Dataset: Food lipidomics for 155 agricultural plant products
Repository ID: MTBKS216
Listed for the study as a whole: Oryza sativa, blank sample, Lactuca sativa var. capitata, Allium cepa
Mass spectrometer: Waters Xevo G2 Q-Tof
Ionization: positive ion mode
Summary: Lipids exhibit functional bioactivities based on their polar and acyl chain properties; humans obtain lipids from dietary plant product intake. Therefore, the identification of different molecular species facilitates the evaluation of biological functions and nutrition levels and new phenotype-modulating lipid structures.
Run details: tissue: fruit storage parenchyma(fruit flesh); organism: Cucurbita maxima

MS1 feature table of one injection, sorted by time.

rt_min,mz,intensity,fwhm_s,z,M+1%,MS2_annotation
5.77,814.6346,4.5e3,6,1,48,
5.77,843.6687,1.8e3,6,-,-,
5.77,901.7294,4.3e3,6,-,-,
5.78,930.7737,7.0e3,8,1,58,
5.78,918.7423,3.3e3,10,-,-,
5.78,964.7818,1.8e3,9,-,-,
5.78,614.5684,2.6e3,4,1,42,
5.78,391.2810,1.9e3,4,1,29,
5.79,944.7569,5.6e3,12,-,-,
5.80,854.6855,1.3e4,5,1,49,
5.80,903.7463,3.9e3,18,-,-,
5.80,945.7409,2.5e3,4,-,-,
5.82,926.7449,1.0e4,7,-,-,
5.82,942.7435,4.3e3,5,1,67,
5.82,967.7659,1.6e3,5,-,-,
5.82,924.7324,5.4e3,8,-,-,
5.82,978.7087,2.1e3,4,-,-,
5.84,810.6794,1.9e3,2,-,-,
5.85,802.6314,8.4e3,6,1,52,
5.85,830.6862,7.3e3,5,1,55,
5.85,579.5328,2.0e3,4,-,-,
5.85,910.7301,2.0e3,6,-,-,
5.85,869.6836,1.8e3,12,-,-,
5.85,930.7791,3.6e3,3,-,-,
5.85,925.7310,3.0e3,8,-,-,
5.85,784.6580,2.5e3,4,-,-,
5.86,811.6228,8.9e3,13,-,-,
5.86,517.2947,7.5e3,5,1,35,
5.86,813.6292,2.4e3,4,-,-,
5.86,949.7855,2.2e3,13,-,-,
5.86,391.2855,1.7e3,12,1,27,
5.86,795.6316,1.6e3,3,-,-,
5.87,640.5865,5.7e3,7,1,38,
5.87,969.7903,1.7e3,7,1,69,
5.88,766.6548,7.8e3,6,1,60,
5.88,945.7615,2.7e3,5,-,-,
5.88,943.7663,1.6e3,7,-,-,
5.89,793.6132,8.6e3,12,-,-,
5.89,680.5817,7.7e3,4,1,40,
5.89,929.7620,7.0e3,20,-,-,
5.89,812.6260,5.8e3,8,-,-,
5.89,813.6401,2.4e3,6,-,-,
5.89,784.6653,1.7e3,7,1,61,
5.90,794.6826,3.9e3,6,1,44,
5.90,641.5867,2.0e3,5,-,-,
5.90,873.6955,1.7e3,5,1,56,
5.90,834.6879,1.7e3,10,-,-,
5.91,908.7343,8.5e3,7,1,71,
5.91,836.6940,2.4e3,6,-,-,
5.92,666.6348,5.3e3,4,1,34,
5.92,950.7839,1.6e3,12,-,-,
5.93,856.7017,2.9e4,6,1,59,
5.93,794.6184,5.0e3,14,-,-,
5.94,605.5505,3.2e3,5,1,41,
5.95,902.7426,6.2e3,18,-,-,
5.95,834.7019,2.2e3,6,1,50,
5.95,861.6694,1.9e3,8,-,-,
5.95,912.7265,1.7e3,5,-,-,
5.96,792.6705,1.1e4,7,1,40,
5.96,820.6996,4.6e3,7,1,55,
5.96,810.6172,3.1e3,5,-,-,
5.96,911.7342,2.4e3,7,-,-,
5.98,786.5870,2.1e3,4,-,-,
5.99,810.6890,2.0e3,3,-,-,
5.99,818.6844,1.8e3,7,1,53,
6.01,828.6469,7.5e3,6,1,45,
6.02,909.7244,1.7e3,5,-,-,
6.04,830.6856,2.8e4,6,1,53,C51H88O7 [M+NH4]+
6.04,928.7578,1.1e4,20,-,-,
6.05,992.7198,4.2e3,6,1,77,
6.05,969.7850,1.6e3,6,-,-,
6.07,844.6844,3.4e3,11,1,59,
6.09,900.7293,6.1e3,9,1,54,
6.09,844.7028,3.1e3,5,-,-,
6.11,816.6499,6.9e3,10,1,44,
6.11,871.5729,4.4e3,8,1,53,
6.12,856.7024,2.5e4,6,1,58,
6.12,926.7460,1.3e4,11,1,74,
6.12,920.7552,2.3e3,21,1,72,
6.14,884.7352,1.0e4,7,1,70,
6.14,1022.7920,5.4e3,6,1,81,
6.17,832.7026,4.4e4,6,1,55,C51H90O7 [M+NH4]+
6.17,401.2883,3.8e3,6,-,-,
6.17,837.6661,1.7e3,8,-,-,
6.17,815.6783,1.6e3,8,-,-,
6.19,875.7121,3.3e3,9,1,81,
6.19,947.7748,2.9e3,19,-,-,
6.21,910.7504,2.6e4,10,1,61,
6.21,878.7401,2.9e3,11,1,41,
6.24,982.7863,1.8e3,8,-,-,
6.26,858.7183,5.0e4,6,1,55,C53H96NO7+
6.28,904.7593,1.4e4,15,1,64,
6.28,922.7646,5.3e3,8,1,66,
6.28,842.6809,2.3e3,9,-,-,
6.28,1006.7383,2.2e3,7,-,-,
6.28,620.5754,2.1e3,6,-,-,
6.31,971.7967,2.5e3,12,-,-,
6.31,841.6836,2.2e3,7,-,-,
6.31,945.7935,1.7e3,11,-,-,
6.33,902.7465,1.5e4,10,1,60,
6.33,831.6649,4.3e3,10,-,-,
6.33,971.8078,3.2e3,17,1,81,
6.33,943.7752,1.9e3,9,1,90,
6.34,930.7761,2.3e4,13,1,59,
6.34,948.7901,7.5e3,13,1,55,
6.34,821.6401,4.9e3,15,1,66,
6.34,908.7400,4.3e3,6,1,58,
6.36,830.6690,9.0e3,12,1,52,
6.36,881.7665,1.8e3,10,-,-,
6.39,928.7628,2.5e4,13,1,64,
6.39,839.6538,6.5e3,14,1,72,
6.39,821.6485,6.0e3,14,1,54,
6.39,1024.8069,1.8e3,7,1,79,
6.41,886.7515,2.3e4,8,1,64,C55H96O7 [M+NH4]+
6.41,553.4406,3.2e3,18,1,27,
6.41,969.7928,2.3e3,9,-,-,
6.43,851.7132,4.8e3,10,1,68,
6.43,927.7779,3.0e3,10,-,-,
6.43,947.7946,2.3e3,22,-,-,
6.43,552.4334,1.7e3,16,-,-,
6.46,906.7748,1.5e4,13,1,59,
6.49,912.7674,4.7e4,9,1,54,C57H102NO7+
6.49,877.7302,8.7e3,10,1,74,
6.49,953.7911,4.9e3,7,1,65,
6.49,917.7239,2.1e3,9,-,-,
6.55,932.7880,2.5e4,19,1,58,C57H106NO8+
6.55,937.7468,1.6e3,8,-,-,
6.57,973.8135,3.2e3,11,1,70,
6.57,946.7940,2.5e3,6,-,-,
6.58,884.7320,4.5e3,8,1,63,
6.58,844.6781,3.2e3,7,1,57,
6.60,945.7886,2.4e3,12,-,-,
6.62,893.7235,4.5e3,16,1,69,
6.62,971.8000,3.9e3,14,1,87,
6.62,951.7743,2.9e3,10,1,46,
6.64,930.7749,4.6e4,13,1,61,C57H104NO8+
6.64,904.7593,3.0e4,13,1,68,C55H102NO8+
6.64,910.7471,9.7e3,10,1,62,
6.64,909.7141,1.6e3,14,-,-,
6.66,862.7467,1.1e4,7,1,50,
6.66,827.7048,2.1e3,5,-,-,
6.69,409.3818,1.8e3,12,1,40,
6.72,888.7623,6.6e4,10,1,56,C55H102NO7+
6.72,853.7242,1.3e4,12,1,62,
6.72,929.7902,6.3e3,12,-,-,
6.72,935.7254,1.9e3,10,-,-,
6.75,891.7783,3.6e3,9,-,-,
6.79,914.7776,9.6e4,10,1,65,C57H104NO7+
6.79,880.7489,2.1e4,10,1,46,
6.79,879.7414,1.9e4,12,-,-,
6.79,955.8063,8.7e3,10,1,79,
6.79,919.7345,4.4e3,8,1,51,
6.83,871.7346,2.6e3,10,-,-,
6.85,906.7721,6.1e4,8,1,65,C55H104NO8+
6.85,886.7456,1.3e4,9,1,68,
6.85,794.6164,7.5e3,9,-,-,
6.85,869.7166,5.4e3,13,1,52,
6.85,947.7973,3.9e3,9,1,87,
6.85,911.7284,2.7e3,6,-,-,
6.88,864.7612,1.5e4,6,1,50,
6.88,795.6245,7.0e3,15,1,32,
6.88,829.7240,5.8e3,8,1,47,
6.88,905.7889,1.6e3,18,-,-,
6.91,932.7883,1.0e5,7,1,61,C57H106NO8+
6.91,912.7590,2.2e4,12,1,53,C55H103NNaO7+
6.91,895.7358,9.0e3,11,1,66,
6.91,973.8174,5.2e3,7,1,64,
6.91,954.7895,3.1e3,12,-,-,
6.94,890.7771,8.0e4,8,1,61,C55H104NO7+
6.94,855.7396,3.0e4,8,1,60,
6.94,931.8029,7.8e3,12,-,-,
6.94,937.7355,2.0e3,8,1,49,
6.97,599.4974,2.0e3,12,-,-,
7.01,916.7927,1.2e5,8,1,66,C57H106NO7+
7.01,881.7553,3.5e4,8,1,65,
7.01,920.7979,2.3e3,9,-,-,
7.04,957.8200,1.2e4,9,1,82,
7.04,921.7532,5.0e3,12,1,55,
7.04,1032.8844,2.2e3,7,-,-,
7.05,1032.8725,1.8e3,16,-,-,
7.07,908.7882,7.4e3,13,1,62,
7.07,862.7454,5.2e3,12,1,66,
7.07,845.7184,2.9e3,10,1,56,
7.07,931.7807,1.7e3,13,-,-,
7.08,812.6531,1.1e4,5,1,63,
7.08,795.6345,2.3e3,8,1,71,
7.08,904.7778,2.0e3,19,-,-,
7.08,853.6823,1.9e3,8,-,-,
7.08,903.7777,1.8e3,10,-,-,
7.11,871.7353,1.7e4,12,1,58,
7.11,859.5361,6.8e3,8,-,-,
7.11,751.6350,4.1e3,8,-,-,
7.14,888.7613,3.8e4,8,1,55,C55H102NO7+
7.14,768.6631,2.0e4,7,1,60,
7.14,929.7891,7.6e3,7,1,94,
7.14,857.5335,6.8e3,7,-,-,
7.18,897.7516,2.1e4,9,1,61,
7.20,914.7784,5.8e4,8,1,61,C57H104NO7+
7.20,955.8030,1.0e4,9,1,80,C59H107N2O7+
7.20,942.8075,3.8e3,7,-,-,
7.20,919.7263,2.0e3,10,1,62,
7.27,934.8051,1.5e4,15,1,67,
7.27,943.7927,1.9e3,3,-,-,
7.28,892.7959,6.9e3,5,1,52,
7.30,823.6555,7.8e3,6,1,43,
7.30,822.6488,7.2e3,7,-,-,
7.30,960.8292,5.4e3,11,1,52,
7.32,540.4662,3.2e3,7,-,-,
7.33,959.8394,3.8e3,7,-,-,
7.34,918.8113,2.4e4,6,1,59,C57H108NO7+
7.34,883.7739,7.7e3,6,1,50,
7.35,961.8450,1.8e3,10,-,-,
7.39,944.8263,5.5e3,7,1,56,
7.42,892.7386,5.1e4,5,1,64,TG 54:8; C57H94O6 [M+NH4]+
7.43,933.7730,5.5e3,3,1,89,
7.43,920.7757,1.8e3,5,1,51,
7.45,936.8206,1.8e3,7,-,-,
7.47,932.8015,3.3e3,6,-,-,
7.49,944.7956,6.1e3,5,1,60,
7.49,890.7828,6.0e3,7,1,49,
7.49,957.8236,1.7e3,3,-,-,
7.50,899.7707,3.7e3,7,1,66,
7.50,986.8312,1.9e3,5,-,-,
7.51,958.8120,5.1e3,6,1,52,
7.53,1144.8906,1.7e3,3,1,76,
7.54,916.7955,1.3e4,8,1,64,
7.59,942.8089,2.0e3,6,1,65,
7.60,962.8439,2.2e3,5,1,48,
7.66,868.7372,4.3e4,5,1,61,TG 52:6; C55H94O6 [M+NH4]+
7.66,536.4357,1.7e4,10,1,46,
7.66,909.7638,3.8e3,5,1,73,
7.68,892.7973,5.5e3,6,1,61,
7.70,894.7537,9.9e4,6,1,64,C57H100NO6+
7.70,935.7828,8.8e3,7,1,90,
7.70,899.7135,2.7e3,5,1,54,
7.73,918.8096,1.1e4,6,1,54,
7.77,920.8085,2.1e3,2,-,-,
7.78,1146.8969,1.7e3,5,1,100,
7.80,882.7450,1.7e3,4,1,71,
7.80,910.7528,2.6e3,3,1,50,
7.82,768.6660,2.0e3,3,-,-,
7.82,912.7581,1.9e3,5,-,-,
7.83,855.5197,2.1e3,4,1,36,
7.83,766.6492,1.1e4,4,1,58,
7.83,844.7369,5.9e3,5,1,74,
7.85,857.5221,1.7e3,5,1,56,
7.93,870.7524,1.2e5,6,1,60,C55H100NO6+
7.93,911.7797,1.0e4,6,1,76,
7.93,875.7115,2.9e3,6,1,69,
7.93,913.8025,2.9e3,5,-,-,
7.97,896.7683,2.1e5,6,1,63,TG 54:6; C57H98O6 [M+NH4]+
7.97,937.7965,1.5e4,6,1,81,C59H105N2O6+
7.97,901.7267,4.0e3,6,1,61,
7.97,917.6994,2.0e3,6,1,46,
8.00,1012.8541,1.8e3,10,-,-,
8.00,924.8075,1.7e3,7,1,59,
8.04,658.6118,5.7e3,6,1,51,
8.05,859.7599,2.2e3,8,1,37,
8.08,884.7680,4.0e3,7,1,53,
8.08,820.7447,1.7e3,5,1,49,
8.09,922.7914,1.9e3,5,1,69,
8.13,910.7965,1.7e3,3,-,-,
8.17,846.7541,5.0e4,6,1,58,TG 50:3; C53H96O6 [M+NH4]+
8.17,887.7810,6.0e3,6,1,46,
8.19,877.7296,4.6e3,6,-,-,
8.19,988.8482,2.1e3,11,1,77,
8.22,872.7695,3.0e5,8,1,61,TG 52:4; C55H98O6 [M+NH4]+
8.22,913.7968,1.8e4,8,1,68,
8.22,942.8093,1.7e3,13,-,-,
8.29,898.7863,4.3e5,7,1,61,TG 54:5; C57H100O6 [M+NH4]+
8.29,939.8130,2.5e4,8,1,74,C59H107N2O6+
8.29,1014.8815,2.7e3,10,-,-,
8.31,904.7439,3.2e3,8,-,-,
8.31,919.7155,2.6e3,10,1,54,
8.31,834.7587,1.9e3,8,1,56,
8.34,672.6291,3.1e3,5,-,-,
8.36,860.7725,5.9e3,8,1,67,
8.37,886.7857,8.8e3,7,1,56,
8.37,924.8030,5.3e3,5,1,58,
8.38,822.7527,4.1e3,7,1,52,
8.41,912.8047,5.7e3,5,1,80,
8.43,912.7745,2.5e3,8,-,-,
8.44,889.7978,1.0e4,5,1,75,
8.44,853.7268,3.4e3,4,1,48,
8.46,848.7696,1.3e5,5,1,57,TG 50:2; C53H98O6 [M+NH4]+
8.50,874.7854,5.8e5,7,1,58,TG 52:3; C55H100O6 [M+NH4]+
8.50,915.8133,2.8e4,7,1,71,C57H107N2O6+
8.50,879.7453,5.5e3,9,1,43,
8.50,990.8729,2.7e3,11,1,79,
8.50,895.7183,2.4e3,8,-,-,
8.50,1004.8922,2.0e3,7,-,-,
8.50,944.8239,1.9e3,12,1,79,
8.54,686.6454,1.1e4,9,1,48,
8.57,900.8006,8.0e5,9,1,61,
8.57,991.6768,2.2e3,6,-,-,
8.60,941.8293,3.0e4,12,1,80,
8.60,905.7565,4.2e3,12,1,61,
8.60,1016.8871,3.3e3,11,1,69,
8.60,1030.9008,2.9e3,9,1,48,
8.60,970.8439,1.8e3,9,1,73,
8.62,921.7286,1.9e3,9,1,68,
8.65,862.7874,6.8e3,8,1,71,
8.69,926.8192,1.5e4,6,1,69,C59H108NO6+
8.69,888.8034,1.4e4,11,1,59,TG 53:3; C56H102O6 [M+NH4]+
8.71,704.6366,3.1e3,7,-,-,
8.71,967.8406,1.8e3,8,-,-,
8.73,914.8191,9.2e3,8,-,-,
8.75,824.7696,7.5e3,6,1,54,
8.78,850.7840,2.8e5,7,1,58,
8.78,891.8104,1.6e4,6,1,67,
8.78,856.7466,2.7e3,5,-,-,
8.78,966.8682,2.3e3,6,-,-,
8.84,876.7993,1.2e6,9,1,57,TG 52:2; C55H102O6 [M+NH4]+
8.84,917.8283,3.5e4,9,1,72,C57H109N2O6+
8.84,992.8823,4.0e3,9,-,-,
8.84,1006.9061,3.0e3,9,-,-,
8.84,577.5199,2.9e3,6,-,-,
8.84,946.8332,1.6e3,10,-,-,
8.87,877.6960,7.4e3,9,-,-,
8.87,881.7613,3.4e3,9,1,66,
8.90,603.5353,3.1e3,9,1,34,
8.90,993.6883,2.9e3,9,1,49,
8.93,902.8147,1.3e6,9,1,61,TG 54:3; C57H104O6 [M+NH4]+
8.93,943.8420,3.6e4,10,1,68,C59H111N2O6+
8.93,1032.9245,3.0e3,7,1,79,
8.93,903.0487,2.3e3,10,-,-,
8.93,1019.9088,2.1e3,11,1,47,
8.93,902.5200,1.8e3,7,-,-,
8.93,907.8471,1.7e3,11,-,-,
8.96,972.8581,1.7e3,11,1,94,
8.99,907.7709,4.7e3,11,1,47,
8.99,1032.8952,1.8e3,10,-,-,
9.02,928.8312,2.8e4,7,1,61,TG 56:4; C59H106O6 [M+NH4]+
9.02,890.8143,2.6e4,9,1,53,TG 53:2; C56H104O6 [M+NH4]+
9.02,864.8007,3.9e3,10,1,68,
9.05,1021.8171,2.4e3,16,1,62,
9.07,916.8310,2.4e4,9,1,65,TG 55:3; C58H106O6 [M+NH4]+
9.10,409.3824,2.2e3,6,1,29,
9.11,957.8583,2.1e3,9,1,94,
9.11,1022.8330,1.9e3,11,1,53,
9.17,391.2829,1.9e3,13,-,-,
9.20,852.7983,3.6e3,5,1,63,
9.25,883.7715,3.2e3,4,1,44,
9.26,878.8141,9.4e4,5,1,59,TG 52:1; C55H104O6 [M+NH4]+
9.26,919.8416,8.8e3,5,1,80,
9.26,994.8987,1.7e3,8,1,52,
9.31,904.8296,2.6e5,7,1,65,TG 54:2; C57H106O6 [M+NH4]+
9.31,945.8567,1.4e4,9,1,78,C59H113N2O6+
9.31,909.7918,4.0e3,6,1,47,
9.31,1020.9125,2.2e3,8,1,70,
9.34,974.8719,1.9e3,9,1,82,
9.37,930.8466,6.7e4,8,1,67,
9.38,971.8741,4.1e3,10,1,96,
9.43,892.8227,2.8e3,7,1,59,
9.47,918.8467,7.5e3,8,1,59,
9.53,1049.8522,3.2e3,13,-,-,
9.58,391.2826,1.8e3,11,-,-,
9.59,1050.8560,2.3e3,11,-,-,
9.60,956.8649,2.9e3,6,1,79,
9.74,947.8747,2.7e3,7,1,77,
9.75,906.8472,2.1e4,6,1,66,TG 54:1; C57H108O6 [M+NH4]+
9.81,932.8631,4.8e4,6,1,63,TG 56:2; C59H110O6 [M+NH4]+
9.81,973.8917,5.1e3,6,1,85,
9.81,937.8163,1.8e3,7,-,-,
9.94,958.8782,6.9e3,6,1,64,
9.95,391.2841,1.7e3,16,-,-,
10.01,1077.8846,1.8e3,11,1,92,
10.06,946.8793,3.4e3,6,1,58,
10.11,984.8942,1.9e3,4,-,-,
10.19,972.8973,3.0e3,4,1,58,
10.22,935.8728,4.4e3,2,-,-,
10.24,935.8839,4.2e3,4,1,31,
10.26,934.8770,6.6e3,7,-,-,
10.27,934.8888,3.7e3,3,-,-,
10.29,960.8944,1.2e4,6,1,63,TG 58:2; C61H114O6 [M+NH4]+
10.29,1001.9194,1.7e3,6,-,-,
10.42,986.9116,3.5e3,5,-,-,
10.44,987.9106,2.8e3,5,-,-,
10.51,948.8973,1.8e3,4,1,71,
10.54,974.9103,5.1e3,6,1,62,
10.62,391.2831,2.1e3,9,-,-,
10.71,391.2823,1.8e3,4,-,-,
10.73,962.9117,3.2e3,5,-,-,
10.75,963.9199,2.2e3,7,-,-,
10.77,988.9269,6.9e3,6,1,75,
11.04,391.2819,1.9e3,21,-,-,
11.06,1002.9481,2.1e3,6,-,-,
11.41,391.2835,1.6e3,9,-,-,
11.63,391.2842,2.1e3,7,-,-,
11.66,391.2810,1.8e3,4,-,-,
11.83,391.2847,1.8e3,12,-,-,
12.03,391.2837,1.9e3,17,-,-,
12.12,391.2885,1.7e3,2,-,-,
12.24,391.2871,1.7e3,4,-,-,
12.28,391.2836,1.9e3,10,-,-,
13.28,146.9811,2.2e3,26,-,-,
13.33,144.9829,4.4e3,13,-,-,
14.22,144.9818,1.7e3,3,-,-,
